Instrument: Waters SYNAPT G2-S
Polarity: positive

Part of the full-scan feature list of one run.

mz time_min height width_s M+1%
286.338 18.04 1.2e2 13 -
705.125 18.05 2.0e2 9 -
356.960 18.05 1.7e2 13 -
310.011 18.05 1.3e2 7 -
686.206 18.07 4.2e2 15 -
570.594 18.07 1.6e2 27 -
711.208 18.09 3.2e2 27 -
515.542 18.09 2.1e2 11 -
562.976 18.09 1.9e2 32 -
439.168 18.09 1.5e2 15 -
422.933 18.09 1.3e2 8 -
550.630 18.10 3.6e2 6 -
752.226 18.10 2.5e2 10 -
300.020 18.10 2.3e2 9 -
393.296 18.10 1.4e2 6 -
102.009 18.12 3.5e2 37 -
199.977 18.12 2.1e2 15 -
421.968 18.12 1.8e2 14 -
563.974 18.12 1.6e2 7 -
436.941 18.14 3.5e2 32 -
158.997 18.14 2.6e2 13 -
450.026 18.14 2.2e2 14 -
260.954 18.14 2.0e2 10 -
204.987 18.14 1.2e2 6 -
413.265 18.16 3.2e2 23 -
267.039 18.16 3.0e2 13 -
268.301 18.16 2.7e2 8 -
209.153 18.16 1.9e2 9 -
278.947 18.16 1.8e2 11 -
486.994 18.16 1.7e2 8 -
258.279 18.16 1.7e2 16 -
240.005 18.16 1.5e2 16 -
182.014 18.16 1.4e2 7 -
780.151 18.16 1.3e2 12 -
504.981 18.16 1.2e2 8 -
354.284 18.17 3.2e2 24 27
288.038 18.17 2.1e2 22 -
302.020 18.17 1.8e2 8 -
836.237 18.17 1.7e2 18 -
360.961 18.17 1.6e2 8 -
230.248 18.17 1.4e2 12 -
321.130 18.17 1.3e2 8 -
257.963 18.19 2.9e2 12 -
200.973 18.19 2.2e2 35 -
274.974 18.19 2.0e2 19 -
761.226 18.19 2.0e2 9 -
175.134 18.19 1.6e2 18 -
376.354 18.19 1.4e2 8 -
189.113 18.19 1.3e2 22 -
694.181 18.19 1.2e2 17 -
102.969 18.21 4.5e2 10 -
217.105 18.21 2.8e2 20 -
300.023 18.21 2.7e2 32 -
536.163 18.21 2.4e2 11 -
280.095 18.21 2.3e2 18 -
341.989 18.21 1.6e2 21 -
526.429 18.21 1.2e2 12 -
550.624 18.22 3.6e2 26 -
184.000 18.22 3.1e2 16 -
306.303 18.22 2.7e2 11 -
385.000 18.24 4.0e2 11 -
833.254 18.24 2.1e2 12 -
243.984 18.24 1.7e2 7 -
526.011 18.24 1.7e2 16 -
233.078 18.24 1.3e2 15 -
212.236 18.26 3.0e2 26 -
263.977 18.26 1.6e2 6 -
226.969 18.26 1.6e2 9 -
438.964 18.26 1.6e2 5 -
281.049 18.26 1.5e2 23 -
525.003 18.26 1.5e2 9 -
400.974 18.28 4.2e2 6 -
399.980 18.28 2.2e2 10 -
127.025 18.28 1.8e2 8 -
229.008 18.28 1.7e2 20 -
423.196 18.28 1.4e2 11 -
213.112 18.28 1.4e2 13 -
202.067 18.28 1.2e2 9 -
143.019 18.30 3.2e2 13 -
759.206 18.30 3.2e2 12 -
611.177 18.30 1.9e2 8 -
345.076 18.30 1.5e2 9 -
834.242 18.32 4.4e2 6 -
429.236 18.32 2.4e2 10 -
416.931 18.32 1.7e2 22 -
312.192 18.32 1.5e2 30 -
409.004 18.32 1.3e2 15 -
414.269 18.32 1.2e2 19 -
405.988 18.32 1.2e2 6 -
369.018 18.34 3.5e2 19 -
224.026 18.34 3.0e2 10 -
169.133 18.34 2.9e2 31 -
551.628 18.34 2.8e2 4 -
217.103 18.34 2.6e2 16 -
693.179 18.34 2.6e2 26 -
368.026 18.34 2.3e2 10 -
298.979 18.34 2.1e2 7 -
779.145 18.34 1.7e2 25 -
715.158 18.34 1.7e2 11 -
422.934 18.34 1.6e2 8 -
422.962 18.34 1.3e2 8 -
126.030 18.34 1.3e2 7 -
496.952 18.36 3.5e2 28 -
481.979 18.36 1.9e2 59 -
200.989 18.36 1.8e2 15 -
300.989 18.36 1.8e2 21 -
414.959 18.36 1.6e2 12 -
101.950 18.36 1.4e2 42 -
175.133 18.37 3.1e2 12 -
451.022 18.37 1.6e2 6 -
173.078 18.37 1.4e2 20 -
209.153 18.37 1.2e2 16 -
165.052 18.39 3.4e2 6 -
799.247 18.39 2.8e2 24 -
103.075 18.39 2.3e2 11 -
422.942 18.39 2.2e2 7 -
429.239 18.39 2.1e2 15 -
171.148 18.39 2.1e2 7 -
243.988 18.39 2.0e2 8 -
172.943 18.39 1.8e2 45 -
376.355 18.39 1.8e2 7 -
298.976 18.39 1.8e2 12 -
340.987 18.41 3.5e2 25 -
184.995 18.41 3.3e2 48 -
171.150 18.41 3.3e2 13 -
194.151 18.41 2.7e2 12 -
181.170 18.41 1.8e2 21 -
240.003 18.41 1.8e2 19 -
309.009 18.42 4.1e2 19 -
800.241 18.42 2.6e2 14 -
140.988 18.42 2.4e2 7 -
405.993 18.42 2.3e2 16 -
199.180 18.42 2.1e2 20 -
156.965 18.42 1.8e2 15 -
799.235 18.42 1.7e2 23 -
326.010 18.42 1.4e2 8 -
180.978 18.44 3.8e2 16 -
103.006 18.44 3.0e2 19 -
244.979 18.44 2.9e2 15 -
482.976 18.44 1.6e2 13 -
258.279 18.44 1.6e2 13 -
368.019 18.46 4.0e2 13 -
245.020 18.46 3.4e2 8 -
388.395 18.46 3.3e2 6 -
241.272 18.46 2.2e2 20 -
423.197 18.46 1.7e2 4 -
310.013 18.46 1.6e2 22 -
260.955 18.48 3.1e2 12 -
536.160 18.48 2.0e2 19 -
731.132 18.48 1.6e2 6 -
614.484 18.48 1.6e2 9 -
467.003 18.48 1.4e2 5 -
278.950 18.49 3.7e2 6 -
687.198 18.49 3.0e2 6 -
287.046 18.49 2.4e2 14 -
280.979 18.49 2.1e2 16 -
360.959 18.49 2.0e2 14 -
229.006 18.49 1.9e2 17 -
542.985 18.49 1.5e2 10 -
384.002 18.51 2.9e2 9 -
344.982 18.51 2.2e2 40 -
310.201 18.51 1.5e2 12 -
502.966 18.51 1.2e2 11 -
389.014 18.53 2.5e2 19 -
399.248 18.53 2.3e2 26 -
356.965 18.54 3.5e2 11 -
324.985 18.54 3.4e2 10 -
375.211 18.54 3.0e2 10 -
224.023 18.54 2.9e2 15 -
200.973 18.54 2.0e2 12 -
345.073 18.54 1.7e2 7 -
335.342 18.54 1.6e2 9 -
312.361 18.54 1.4e2 15 -
400.954 18.54 1.2e2 15 -
688.198 18.57 1.4e2 23 -
541.987 18.57 1.3e2 40 -
127.026 18.59 1.5e2 10 -
126.030 18.59 1.3e2 11 -
227.015 18.61 3.3e2 9 -
280.096 18.61 2.1e2 15 -
243.986 18.62 1.2e2 13 -
268.296 18.64 2.6e2 7 -
302.021 18.64 2.5e2 16 -
278.954 18.64 1.9e2 12 -
323.987 18.66 4.0e2 9 -
578.952 18.66 2.4e2 7 -
536.165 18.66 1.8e2 10 -
779.146 18.66 1.7e2 13 -
161.040 18.68 2.6e2 13 -
182.996 18.69 2.0e2 10 -
195.184 18.69 1.2e2 9 -
247.166 18.71 1.8e2 3 -
421.963 18.71 1.7e2 18 -
199.978 18.71 1.5e2 12 -
209.172 18.71 1.4e2 13 -
384.998 18.73 4.1e2 20 -
158.997 18.73 2.1e2 18 -
438.954 18.73 1.5e2 7 -
610.173 18.74 3.1e2 5 -
758.233 18.74 2.8e2 10 -
562.976 18.74 1.4e2 8 -
303.017 18.74 1.2e2 21 -
760.206 18.76 2.9e2 5 -
203.062 18.76 2.0e2 12 -
214.956 18.76 1.4e2 11 -
306.305 18.78 2.7e2 28 -
705.130 18.78 1.3e2 20 -
833.229 18.80 4.0e2 15 -
316.999 18.80 2.7e2 13 -
611.181 18.81 4.0e2 16 60
225.022 18.81 1.7e2 16 -
536.159 18.81 1.3e2 13 -
230.140 18.84 4.3e2 18 -
383.999 18.84 4.2e2 37 -
556.961 18.84 2.7e2 10 -
258.960 18.84 2.3e2 32 -
487.497 18.84 1.2e2 13 -
260.957 18.86 4.4e2 15 -
200.972 18.86 2.9e2 27 -
405.992 18.86 2.1e2 14 -
229.003 18.86 1.4e2 6 -
212.237 18.88 3.2e2 53 -
217.105 18.88 2.7e2 9 -
143.040 18.88 2.2e2 21 -
833.251 18.88 1.8e2 11 -
406.987 18.88 1.7e2 24 -
200.988 18.88 1.6e2 9 -
487.503 18.89 4.1e2 13 -
171.151 18.89 2.2e2 8 -
762.221 18.89 2.0e2 8 -
141.005 18.89 1.7e2 48 -
399.977 18.91 3.8e2 12 -
799.249 18.91 3.0e2 8 -
346.310 18.91 2.2e2 13 -
278.954 18.91 2.1e2 5 -
174.090 18.91 1.9e2 13 -
296.956 18.91 1.9e2 12 -
199.181 18.91 1.8e2 20 -
300.989 18.91 1.5e2 4 -
781.143 18.91 1.2e2 16 -
308.016 18.93 3.3e2 16 -
835.232 18.93 3.2e2 10 57
326.376 18.93 2.9e2 26 -
306.304 18.93 2.7e2 12 -
339.969 18.93 2.4e2 5 -
570.595 18.93 1.9e2 10 -
125.107 18.93 1.6e2 18 -
429.239 18.93 1.5e2 13 -
308.013 18.94 3.1e2 30 -
540.986 18.94 2.7e2 14 -
354.939 18.94 1.9e2 12 -
240.004 18.94 1.7e2 14 -
189.114 18.94 1.5e2 12 -
247.167 18.94 1.5e2 14 -
342.959 18.94 1.3e2 9 -
139.123 18.96 2.4e2 60 -
278.953 18.96 2.2e2 28 -
502.966 18.96 1.8e2 5 -
460.476 18.96 1.5e2 15 -
761.211 18.98 3.3e2 8 -
359.241 18.98 2.9e2 9 -
247.006 18.98 2.8e2 13 -
400.977 18.98 2.1e2 19 -
184.996 18.98 1.6e2 41 -
148.086 18.98 1.6e2 24 -
358.962 18.98 1.5e2 16 -
241.271 19.00 2.7e2 7 -
562.979 19.00 1.8e2 13 -
261.130 19.00 1.4e2 10 -
142.976 19.00 1.2e2 19 -
800.247 19.01 3.8e2 9 -
711.215 19.01 3.0e2 11 -
389.013 19.01 2.3e2 12 -
399.249 19.01 1.9e2 15 -
638.964 19.01 1.6e2 8 -
226.023 19.01 1.5e2 14 -
383.996 19.03 2.5e2 16 -
360.958 19.03 1.6e2 17 -
323.990 19.05 3.9e2 29 -
388.393 19.05 3.3e2 15 -
687.204 19.05 3.2e2 5 -
611.174 19.05 2.7e2 8 -
688.200 19.05 2.4e2 9 -
413.265 19.05 2.2e2 7 -
213.113 19.05 1.9e2 13 -
693.168 19.05 1.5e2 5 -
799.243 19.06 4.2e2 7 -
612.180 19.06 2.8e2 25 -
694.179 19.06 2.3e2 27 -
300.988 19.06 1.9e2 10 -
240.002 19.06 1.8e2 36 -
209.171 19.06 1.4e2 11 -
420.963 19.08 3.8e2 9 -
436.942 19.08 2.8e2 25 -
834.227 19.08 2.7e2 10 -
169.133 19.08 2.6e2 11 -
516.540 19.08 2.3e2 19 -
537.165 19.08 2.1e2 8 -
199.977 19.08 1.3e2 16 -
385.995 19.08 1.3e2 8 -
480.975 19.11 4.1e2 23 -
228.008 19.11 3.3e2 12 -
243.985 19.11 1.7e2 16 -
341.014 19.11 1.4e2 12 -
375.213 19.13 3.7e2 22 -
487.506 19.13 3.5e2 9 -
400.972 19.13 2.2e2 14 -
614.483 19.13 2.2e2 19 -
156.966 19.13 2.0e2 8 -
143.018 19.13 2.0e2 21 -
335.341 19.14 1.4e2 17 -
281.051 19.14 1.3e2 23 -
401.214 19.14 1.3e2 14 -
802.247 19.14 1.2e2 12 -
171.149 19.16 3.1e2 14 -
356.966 19.16 2.7e2 29 -
247.002 19.16 2.6e2 29 -
280.978 19.16 2.4e2 51 -
802.239 19.16 1.6e2 27 -
216.941 19.16 1.2e2 6 -
711.206 19.18 3.9e2 28 -
258.279 19.18 2.1e2 5 -
503.106 19.18 1.5e2 9 -
153.138 19.18 1.2e2 12 -
241.272 19.20 3.4e2 11 -
302.021 19.20 2.3e2 17 -
169.134 19.20 2.1e2 7 -
243.989 19.20 1.5e2 5 -
429.238 19.20 1.3e2 6 -
420.968 19.21 4.2e2 40 -
165.112 19.21 2.9e2 10 -
300.024 19.21 2.2e2 25 -
209.153 19.21 2.0e2 29 -
550.634 19.21 1.8e2 8 -
540.982 19.21 1.4e2 8 -
103.006 19.23 2.6e2 8 -
752.242 19.23 2.4e2 22 -
101.949 19.23 2.1e2 22 -
258.965 19.23 1.9e2 9 -
340.990 19.23 1.7e2 12 -
712.208 19.23 1.2e2 10 -
170.129 19.25 3.3e2 28 -
481.978 19.25 1.4e2 12 -
215.126 19.25 1.3e2 8 -
230.139 19.26 3.5e2 20 -
833.225 19.26 2.7e2 7 -
194.153 19.28 3.6e2 18 -
384.996 19.28 2.2e2 13 -
389.016 19.28 1.9e2 17 -
199.977 19.28 1.9e2 18 -
100.971 19.30 1.7e2 12 -
181.170 19.32 2.3e2 20 -
536.162 19.32 2.1e2 13 -
309.012 19.32 2.0e2 17 -
779.150 19.32 1.9e2 14 -
126.999 19.32 1.4e2 12 -
144.101 19.32 1.3e2 15 -
324.992 19.33 3.1e2 8 -
376.357 19.33 2.3e2 10 -
400.977 19.33 2.1e2 14 -
413.264 19.33 1.9e2 21 -
375.216 19.35 2.4e2 8 -
172.943 19.35 2.0e2 15 -
241.270 19.38 2.5e2 13 -
200.975 19.38 1.9e2 11 -
158.996 19.38 1.9e2 12 -
230.248 19.38 1.8e2 16 -
209.154 19.38 1.6e2 7 -
342.986 19.38 1.5e2 9 -
496.946 19.38 1.5e2 9 -
308.011 19.40 3.7e2 6 -
116.986 19.40 3.5e2 9 -
326.377 19.40 3.5e2 24 -
693.177 19.40 3.2e2 35 -
760.204 19.40 3.1e2 9 -
551.628 19.40 2.8e2 17 -
359.237 19.40 2.4e2 35 -
296.955 19.40 1.3e2 14 -
200.988 19.40 1.3e2 8 -
269.305 19.40 1.2e2 10 -
101.019 19.41 2.2e2 8 -
140.988 19.41 1.9e2 18 -
209.173 19.41 1.5e2 14 -
570.455 19.41 1.2e2 4 -
169.132 19.43 2.8e2 5 -
762.210 19.43 2.6e2 9 -
781.152 19.43 1.8e2 14 -
836.227 19.43 1.7e2 23 -
436.946 19.43 1.6e2 10 -
540.987 19.43 1.6e2 13 -
376.932 19.43 1.4e2 8 -
300.990 19.43 1.3e2 11 -
614.481 19.43 1.2e2 24 -
421.967 19.43 1.2e2 30 -
243.020 19.45 4.5e2 14 -
187.127 19.45 2.8e2 7 -
383.994 19.45 1.8e2 7 -
536.170 19.45 1.6e2 8 -
355.068 19.45 1.6e2 6 -
834.226 19.46 4.1e2 18 -
